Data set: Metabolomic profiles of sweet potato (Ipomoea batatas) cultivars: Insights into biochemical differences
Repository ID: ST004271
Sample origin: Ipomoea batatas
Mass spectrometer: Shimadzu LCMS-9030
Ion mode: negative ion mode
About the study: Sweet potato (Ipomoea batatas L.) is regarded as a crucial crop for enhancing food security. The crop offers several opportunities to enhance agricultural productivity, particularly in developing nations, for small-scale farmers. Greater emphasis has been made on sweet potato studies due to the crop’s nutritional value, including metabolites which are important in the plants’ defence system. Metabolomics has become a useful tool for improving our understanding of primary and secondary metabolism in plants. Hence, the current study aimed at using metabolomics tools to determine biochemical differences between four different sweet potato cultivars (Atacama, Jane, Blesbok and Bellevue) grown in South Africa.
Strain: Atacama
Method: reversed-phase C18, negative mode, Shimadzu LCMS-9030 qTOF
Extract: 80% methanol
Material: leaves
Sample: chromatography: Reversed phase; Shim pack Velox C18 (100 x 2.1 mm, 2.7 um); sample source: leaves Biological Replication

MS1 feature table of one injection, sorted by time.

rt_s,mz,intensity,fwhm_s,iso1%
438,446.018,1.6e3,3,-
438,450.501,1.6e3,9,-
438,548.251,1.5e3,4,-
438,920.505,1.3e3,12,-
438,451.054,1.3e3,14,-
438,449.055,3.2e3,14,-
438,444.947,1.6e3,2,-
438,446.625,1.3e3,3,-
438,808.402,1.2e3,6,83
438,450.726,1.1e3,12,-
438,281.183,1.0e3,2,-
438,978.437,4.2e3,7,61
438,638.366,1.5e3,4,65
438,446.743,1.5e3,2,-
438,398.115,1.4e3,6,-
438,451.485,1.3e3,9,-
438,445.664,1.1e3,2,-
438,449.166,2.9e3,12,-
438,595.184,1.6e3,13,-
438,449.862,1.3e3,11,-
438,397.120,1.2e3,6,-
438,406.147,1.1e3,6,-
439,529.235,3.2e3,8,33
439,448.887,3.1e3,14,-
439,448.992,2.5e3,13,-
439,990.436,1.5e3,13,-
439,451.022,1.4e3,14,-
439,446.923,1.3e3,2,-
439,443.717,1.2e3,2,-
439,451.082,1.2e3,14,-
439,963.383,1.2e3,15,-
439,216.854,1.1e3,4,-
439,532.178,1.1e3,8,-
439,464.152,1.1e3,6,-
439,449.567,2.2e3,11,60
439,445.172,2.0e3,2,-
439,445.011,1.2e3,2,-
439,451.561,1.2e3,12,-
439,446.966,1.1e3,4,-
439,450.470,1.1e3,12,-
439,449.662,3.4e3,14,30
439,504.160,3.1e3,20,-
439,445.403,2.4e3,4,-
439,421.155,2.0e3,1,-
439,446.076,1.7e3,3,-
439,450.617,1.6e3,13,-
439,450.590,1.4e3,14,-
439,448.514,3.6e3,15,-
439,448.566,3.3e3,13,-
439,449.715,2.8e3,9,-
439,531.178,2.7e3,8,-
439,564.164,1.9e3,3,-
439,445.612,1.8e3,2,-
439,969.551,1.6e3,6,49
439,450.519,1.5e3,6,-
439,581.382,1.3e3,3,-
439,449.489,1.1e3,10,-
439,446.553,1.1e3,3,-
439,451.452,1.1e3,13,-
440,449.748,3.1e3,3,-
440,448.466,2.8e3,8,-
440,450.138,2.2e3,14,-
440,444.405,1.8e3,4,-
440,446.814,1.7e3,4,-
440,451.256,2.3e3,10,-
440,547.247,2.2e3,8,-
440,450.539,1.2e3,13,-
440,952.421,3.5e3,8,-
440,445.745,2.1e3,2,-
440,450.069,2.1e3,14,-
440,445.046,1.7e3,4,-
440,450.005,1.7e3,13,-
440,449.831,1.6e3,15,-
440,444.089,1.5e3,2,-
440,421.542,1.4e3,5,-
440,449.322,1.3e3,10,-
440,449.935,1.3e3,13,-
440,547.676,1.1e3,2,-
440,443.904,1.1e3,2,-
441,449.089,3.3e3,14,-
441,547.077,1.9e3,3,-
441,450.103,1.9e3,14,36
441,449.544,1.7e3,12,-
441,899.522,1.3e3,5,-
441,448.915,2.6e3,9,-
441,253.217,2.5e3,11,-
441,447.070,2.4e3,1,-
441,445.161,2.1e3,4,-
441,449.779,1.7e3,13,-
441,450.644,1.4e3,13,-
441,448.392,4.1e3,12,-
441,449.757,1.6e3,4,-
441,968.602,1.2e3,9,-
441,445.893,1.1e3,3,-
441,448.440,4.2e3,10,36
441,449.194,3.0e3,14,38
441,953.425,2.1e3,8,39
441,449.517,2.0e3,14,-
441,548.099,1.8e3,2,-
441,449.805,1.6e3,14,-
441,444.949,1.3e3,1,122
442,447.468,2.4e3,14,-
442,450.035,2.0e3,12,-
442,831.482,1.7e3,7,-
442,547.052,1.7e3,5,-
442,445.053,1.6e3,2,-
442,450.171,1.6e3,14,-
442,446.879,1.4e3,2,-
442,551.182,1.3e3,7,-
442,451.525,1.0e3,12,-
442,898.523,4.3e3,9,-
442,991.408,3.1e3,13,58
442,449.142,2.4e3,7,-
442,445.543,1.7e3,4,-
442,445.575,1.5e3,3,-
442,647.104,1.8e3,13,-
442,564.172,1.8e3,11,-
442,965.393,1.5e3,14,-
442,444.062,1.3e3,3,-
442,425.247,1.0e3,6,-
442,615.166,3.1e3,14,-
442,449.631,2.7e3,14,-
442,541.139,2.1e3,19,-
442,592.177,1.7e3,15,-
442,444.142,1.3e3,2,-
442,445.797,1.3e3,4,-
443,448.823,4.4e3,13,-
443,448.857,3.6e3,15,-
443,448.488,1.9e3,5,-
443,446.964,1.4e3,3,-
443,446.676,1.3e3,1,-
443,445.608,1.3e3,2,-
443,445.167,1.2e3,3,-
443,450.985,1.1e3,14,-
443,505.162,1.1e3,21,-
443,448.645,4.2e3,15,-
443,421.346,2.8e3,2,-
443,423.624,1.6e3,7,-
443,450.565,1.4e3,14,-
443,445.198,1.4e3,3,-
443,421.745,3.6e3,8,-
443,184.980,2.6e3,13,-
443,446.070,1.5e3,2,-
443,443.616,1.3e3,2,-
443,445.582,1.1e3,2,-
444,446.999,1.4e3,2,-
444,581.122,1.1e3,3,-
444,421.719,3.9e3,2,-
444,542.135,2.3e3,16,-
444,421.928,1.8e3,4,-
444,547.101,1.7e3,7,-
444,445.121,1.3e3,2,-
444,879.480,1.1e3,9,-
444,858.501,2.1e3,10,-
444,445.386,1.8e3,3,-
445,445.318,1.5e3,3,-
445,965.409,1.3e3,3,-
445,445.550,1.4e3,1,-
445,883.513,3.8e3,7,57
445,445.190,1.5e3,2,-
445,446.519,1.2e3,2,-
445,447.046,1.7e3,2,-
445,381.233,1.4e3,10,-
445,445.061,1.1e3,2,-
446,446.680,1.0e3,2,-
446,446.331,1.2e3,2,-
446,280.146,1.9e3,2,-
446,695.322,1.6e3,12,-
446,446.360,1.3e3,3,-
446,424.004,1.1e3,14,-
446,449.741,2.6e3,8,-
446,421.534,2.4e3,4,-
446,820.532,1.4e3,24,-
446,446.830,1.2e3,2,-
447,449.119,3.7e3,13,-
447,447.151,2.6e3,2,-
447,422.850,1.3e3,17,-
447,445.938,1.2e3,6,-
447,447.620,3.3e3,6,-
447,605.243,2.1e3,8,48
447,447.085,1.3e3,1,-
448,548.100,1.5e3,6,-
448,449.350,1.1e3,2,-
448,422.609,2.5e3,11,-
448,445.450,1.8e3,2,-
448,447.134,1.8e3,2,-
448,547.247,1.2e3,4,-
448,419.491,1.2e3,4,-
448,423.497,1.1e3,7,-
449,422.173,3.2e3,6,54
449,422.987,1.7e3,12,-
449,520.168,1.4e3,16,-
449,422.897,1.2e3,5,-
449,922.410,1.2e3,6,-
449,423.519,1.1e3,17,-
449,422.680,2.6e3,14,68
449,422.589,2.5e3,14,47
449,422.761,2.4e3,11,-
449,422.148,2.3e3,16,-
449,422.823,1.6e3,19,-
449,964.419,1.4e3,7,-
449,422.953,2.2e3,10,-
449,422.292,2.1e3,6,-
449,422.794,1.9e3,17,-
449,445.161,1.4e3,2,-
449,445.405,1.2e3,3,-
449,447.172,4.3e3,2,-
449,421.611,2.2e3,7,-
449,447.098,1.2e3,2,-
449,424.036,1.2e3,9,-
450,421.504,4.2e3,3,-
450,519.168,4.0e3,15,-
450,421.883,2.8e3,7,-
450,422.563,2.8e3,16,-
450,422.705,2.7e3,16,-
450,421.594,2.5e3,9,118
450,419.349,1.2e3,2,-
450,421.567,3.5e3,11,-
450,280.169,3.4e3,1,-
450,589.151,2.0e3,12,-
450,425.248,1.9e3,5,-
450,422.103,1.5e3,7,-
450,421.819,4.2e3,5,-
450,421.864,2.9e3,9,91
450,878.408,2.3e3,14,-
450,422.122,1.8e3,10,-
450,423.094,1.4e3,6,-
450,421.642,3.6e3,8,-
450,562.164,3.0e3,12,-
450,422.732,2.9e3,16,-
450,422.391,2.2e3,4,-
451,422.633,2.4e3,18,-
451,422.461,2.3e3,17,-
451,537.157,1.1e3,16,-
451,421.033,1.0e3,3,-
451,422.659,2.4e3,14,-
451,422.536,2.3e3,17,-
451,520.218,1.8e3,10,-
451,423.049,2.5e3,6,-
451,422.486,1.7e3,17,-
451,419.277,1.4e3,2,-
451,184.982,1.6e3,2,-
451,423.464,1.5e3,6,70
451,421.905,3.0e3,9,-
451,422.365,1.5e3,3,-
451,422.875,1.1e3,6,-
452,490.228,4.3e3,12,-
452,423.071,1.6e3,7,-
452,561.156,1.6e3,11,-
452,566.348,1.7e3,8,-
452,423.572,1.7e3,8,-
452,367.265,1.2e3,6,-
452,424.034,1.1e3,4,-
452,447.568,1.8e3,4,-
452,546.102,1.3e3,22,-
453,447.165,2.9e3,2,-
453,422.047,2.4e3,2,-
453,421.163,1.8e3,2,-
453,280.166,1.6e3,3,-
453,423.625,1.4e3,3,-
453,353.249,2.7e3,5,35
453,447.147,2.2e3,2,-
453,184.979,1.5e3,4,-
453,449.602,1.3e3,3,-
453,421.978,2.4e3,3,-
453,959.467,1.7e3,16,43
453,479.196,1.6e3,9,-
453,423.121,1.5e3,21,-
453,421.145,1.1e3,2,-
453,933.453,1.1e3,8,-
454,582.080,1.8e3,10,39
454,503.220,2.0e3,10,-
454,877.404,4.1e3,14,-
454,793.517,1.7e3,22,-
454,421.521,1.2e3,1,-
454,819.529,2.7e3,24,-
454,447.562,1.0e3,2,-
455,541.196,1.9e3,9,-
455,575.172,1.2e3,14,-
455,423.599,2.0e3,3,-
455,447.852,1.9e3,1,-
455,421.539,1.7e3,2,-
455,423.667,1.1e3,3,-
456,423.714,1.4e3,2,-
456,469.285,1.1e3,5,-
456,716.375,3.3e3,7,-
456,557.212,2.8e3,9,-
456,935.467,1.2e3,6,-
456,421.699,2.0e3,1,-
456,423.206,1.8e3,5,-
456,408.162,1.7e3,8,-
457,642.398,2.8e3,5,57
457,653.303,2.5e3,6,44
457,506.175,2.4e3,5,-
457,717.379,1.1e3,4,-
457,584.080,2.1e3,8,-
457,421.852,1.9e3,1,-
457,421.624,2.1e3,4,-
457,380.162,2.0e3,6,-
457,421.173,1.4e3,3,-
457,973.479,1.0e3,3,-
457,421.941,1.0e3,1,-
457,424.505,1.9e3,8,-
457,505.234,1.6e3,10,-
457,423.788,4.0e3,4,-
457,424.608,2.2e3,11,-
457,425.685,1.3e3,1,-
457,425.566,1.2e3,7,-
457,421.144,1.2e3,2,-
458,868.483,4.2e3,6,-
458,423.881,2.3e3,7,-
458,424.479,2.1e3,10,-
458,466.167,2.0e3,9,-
458,425.648,1.3e3,8,-
458,426.026,1.2e3,3,41
458,279.168,3.4e3,2,-
458,544.150,2.6e3,5,-
458,584.094,2.4e3,4,-
458,543.153,2.3e3,5,-
458,424.628,2.0e3,12,-
458,548.114,1.8e3,4,-
458,569.172,1.5e3,3,-
458,424.895,1.2e3,4,-
458,652.252,1.1e3,4,-
458,550.115,1.0e3,5,-
458,423.659,3.1e3,6,-
458,423.969,2.7e3,5,46
458,423.900,2.4e3,7,-
458,424.581,2.2e3,11,48
458,424.166,2.2e3,9,-
458,424.677,1.9e3,9,-
458,136.891,1.9e3,23,-
458,545.155,1.6e3,2,-
458,425.039,1.4e3,11,-
458,424.945,1.1e3,6,-
458,447.405,1.1e3,4,-
458,423.714,3.8e3,4,55
458,423.686,3.5e3,6,73
458,423.583,3.2e3,5,91
458,424.191,2.4e3,3,-
458,424.725,2.4e3,8,-
458,586.091,2.1e3,5,-
458,425.199,1.3e3,10,-
459,568.175,2.0e3,17,-
459,424.409,1.9e3,7,-
459,423.540,1.9e3,6,-
459,424.334,1.5e3,7,-
459,425.069,1.4e3,7,-
459,425.115,1.3e3,6,-
459,423.994,2.9e3,2,-
459,481.211,2.7e3,13,22
459,424.139,1.5e3,6,-
459,425.141,1.4e3,8,-
459,424.383,1.4e3,9,-
459,421.189,1.4e3,2,-
459,592.235,1.2e3,6,-
459,424.752,2.3e3,12,-
459,423.611,1.9e3,6,-
459,425.519,1.4e3,7,-
459,425.006,1.4e3,7,-
459,425.621,1.3e3,12,-
459,651.248,2.7e3,5,-
459,424.700,2.3e3,7,-
459,424.530,1.7e3,9,69
459,526.183,1.3e3,8,-
459,421.383,2.2e3,3,-
459,425.505,1.6e3,1,-
459,421.691,1.4e3,3,-
459,421.505,1.1e3,1,-
460,424.554,2.0e3,11,-
460,593.166,1.4e3,14,-
460,421.963,1.3e3,2,-
460,573.182,1.1e3,10,-
460,564.179,3.4e3,13,-
460,937.483,1.6e3,10,-
460,424.842,1.4e3,12,-
460,421.903,1.1e3,3,-
460,563.171,2.6e3,14,-
460,571.183,2.0e3,12,-
460,493.246,1.4e3,13,-
460,559.228,4.3e3,14,-
460,424.652,2.2e3,12,-
460,425.090,1.5e3,2,-
461,591.165,2.3e3,12,-
461,425.170,1.2e3,10,-
461,693.452,1.1e3,34,-
461,424.781,1.9e3,8,29
461,424.813,1.8e3,8,-
461,200.859,1.2e3,21,-
461,483.209,1.1e3,12,-
461,421.373,2.6e3,3,35
461,421.539,1.4e3,1,63
462,543.211,2.4e3,14,-
462,565.182,1.5e3,14,-
462,833.519,2.1e3,41,-
462,627.216,1.5e3,14,-
462,425.593,1.4e3,9,-
462,549.192,1.1e3,2,-
462,577.187,2.3e3,13,41
462,560.232,1.2e3,9,-
